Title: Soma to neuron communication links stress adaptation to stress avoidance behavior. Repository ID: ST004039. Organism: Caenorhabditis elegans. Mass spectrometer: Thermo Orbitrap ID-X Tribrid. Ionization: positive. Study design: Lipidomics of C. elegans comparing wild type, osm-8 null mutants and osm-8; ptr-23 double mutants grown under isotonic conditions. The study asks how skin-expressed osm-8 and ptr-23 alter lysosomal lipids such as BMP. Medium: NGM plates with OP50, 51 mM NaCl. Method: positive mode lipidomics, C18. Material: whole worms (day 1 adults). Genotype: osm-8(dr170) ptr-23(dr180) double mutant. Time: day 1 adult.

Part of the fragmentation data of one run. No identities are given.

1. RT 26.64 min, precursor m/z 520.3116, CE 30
59.0604:100.0
85.0231:78.7
88.1119:88.2
97.0648:92.5
121.1141:78.0

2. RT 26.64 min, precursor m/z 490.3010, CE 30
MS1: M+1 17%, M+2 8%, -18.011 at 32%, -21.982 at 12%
152.9570:91.7
185.1686:88.5
220.5976:100.0

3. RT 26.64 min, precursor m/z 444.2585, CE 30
65.9389:75.4
84.9608:73.7
88.1120:100.0
93.9256:65.7
355.1943:74.3

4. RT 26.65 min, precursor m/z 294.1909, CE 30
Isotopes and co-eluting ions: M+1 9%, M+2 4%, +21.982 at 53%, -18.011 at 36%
54.5221:78.3
87.3118:75.1
89.3554:91.7
101.1399:75.0
155.8227:87.7
184.3279:73.6
191.5517:100.0

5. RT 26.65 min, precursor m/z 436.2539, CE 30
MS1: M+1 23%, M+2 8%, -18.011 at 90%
59.0600:85.3
97.0650:98.2
165.8210:90.6
208.2170:100.0

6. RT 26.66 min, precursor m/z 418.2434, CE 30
88.1118:100.0
123.0446:69.0
133.8528:60.3
138.1355:61.2
280.8292:60.6

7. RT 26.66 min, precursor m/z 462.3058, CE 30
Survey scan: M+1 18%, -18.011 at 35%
88.1121:100.0
97.0646:42.6
159.6299:40.1
183.4153:53.3
432.5278:45.9

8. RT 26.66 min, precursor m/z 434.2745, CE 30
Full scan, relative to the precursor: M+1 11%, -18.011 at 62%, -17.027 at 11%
59.0604:92.3
70.0687:48.3
73.0612:46.3
74.0963:63.9
88.1122:100.0

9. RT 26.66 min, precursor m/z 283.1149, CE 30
101.9181:43.1
104.9031:52.0
104.9923:100.0
283.1161:44.9

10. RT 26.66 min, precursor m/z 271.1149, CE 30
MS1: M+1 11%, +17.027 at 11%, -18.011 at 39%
62.9097:76.6
107.7618:80.7
130.4093:100.0
138.2246:72.8
149.0983:74.2
163.6993:85.4
180.1955:75.0
193.5655:76.5
198.6859:84.9
235.4369:83.3

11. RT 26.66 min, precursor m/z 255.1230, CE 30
58.9413:96.3
110.0031:100.0
160.0226:78.4
167.1073:89.0

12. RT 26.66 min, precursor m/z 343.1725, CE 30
81.7817:83.3
117.7317:100.0
145.5898:91.7
236.6878:84.3
319.6462:86.6
339.8247:76.7

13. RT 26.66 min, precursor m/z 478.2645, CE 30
63.9645:80.5
118.1215:91.2
131.9434:100.0
257.1988:76.7

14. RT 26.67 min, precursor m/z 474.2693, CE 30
59.0603:100.0
76.4542:60.2
77.2318:58.4
132.9360:66.1
164.2962:61.7
198.3902:57.5
259.6327:58.7
269.0795:66.0

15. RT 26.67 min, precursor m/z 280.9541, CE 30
72.0097:13.1
78.0045:13.9
104.9921:100.0
218.8409:14.6

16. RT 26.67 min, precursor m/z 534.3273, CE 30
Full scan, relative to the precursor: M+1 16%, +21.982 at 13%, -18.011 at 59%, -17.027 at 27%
68.5011:100.0
128.6013:77.8
150.7887:73.1
250.6693:88.0
426.3031:77.0

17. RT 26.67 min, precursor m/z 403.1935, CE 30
59.0604:100.0
88.1110:51.7
97.0853:45.7
116.1321:56.8
161.0949:43.1

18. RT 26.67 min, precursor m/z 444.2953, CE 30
69.1291:81.2
74.8763:82.1
88.1122:100.0
102.6023:74.4
104.9916:66.5
120.5482:72.3
167.6256:86.4

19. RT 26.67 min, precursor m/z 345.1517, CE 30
59.0605:39.8
104.9924:100.0
115.0764:34.4
197.0793:44.9

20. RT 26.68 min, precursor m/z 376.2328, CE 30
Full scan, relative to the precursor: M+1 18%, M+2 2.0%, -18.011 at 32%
59.0606:74.4
70.1562:48.6
88.1119:100.0
193.1968:52.3
202.4245:52.1

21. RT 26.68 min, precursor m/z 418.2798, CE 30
59.0603:96.1
88.1121:100.0
224.0462:50.6
282.0996:47.7
291.2888:52.4

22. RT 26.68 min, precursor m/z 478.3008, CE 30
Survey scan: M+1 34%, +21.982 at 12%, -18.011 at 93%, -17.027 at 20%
59.0605:100.0
84.9808:58.1
102.6751:58.2
111.7378:56.3
126.5225:55.0
205.4037:63.8

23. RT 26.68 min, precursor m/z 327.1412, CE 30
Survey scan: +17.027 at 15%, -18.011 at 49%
50.9628:84.2
63.3058:83.3
83.1831:98.1
97.7987:100.0
116.7852:96.3
116.8328:90.1
136.8433:89.1
139.9905:91.4

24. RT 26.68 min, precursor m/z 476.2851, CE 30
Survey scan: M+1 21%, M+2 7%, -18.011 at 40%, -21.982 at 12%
59.0605:90.6
59.9999:89.8
88.1117:100.0
105.9181:60.4
117.9057:57.9
123.0803:83.8
134.0066:69.1
201.9758:64.2
364.9192:71.2

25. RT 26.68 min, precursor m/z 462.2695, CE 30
59.0604:65.3
88.1123:98.8
97.0650:100.0
99.0431:59.3
102.1274:58.5
224.0821:56.9
248.7452:51.6

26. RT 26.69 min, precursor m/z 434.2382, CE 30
59.0603:66.6
88.1119:100.0
99.0439:73.3
377.7144:49.2

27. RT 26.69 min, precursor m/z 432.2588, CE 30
59.0604:35.8
88.1117:100.0
123.0802:37.9
126.8594:36.8
207.1138:30.7

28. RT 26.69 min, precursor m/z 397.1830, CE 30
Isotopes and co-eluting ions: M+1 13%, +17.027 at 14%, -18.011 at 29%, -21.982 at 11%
81.8417:100.0
85.5124:71.6
101.4090:67.1
115.2362:65.4
126.6273:74.3
177.1498:70.8
236.6013:73.1
299.9796:76.0
382.1874:68.7

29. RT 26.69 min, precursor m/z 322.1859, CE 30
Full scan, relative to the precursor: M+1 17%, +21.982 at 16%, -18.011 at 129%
70.0783:73.5
78.8048:100.0
79.5860:91.3
83.3989:74.1
125.5223:76.2
168.5534:84.2
186.8861:83.9

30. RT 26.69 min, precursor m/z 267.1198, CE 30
81.6662:49.4
119.0866:56.9
257.3105:60.8
267.1209:100.0
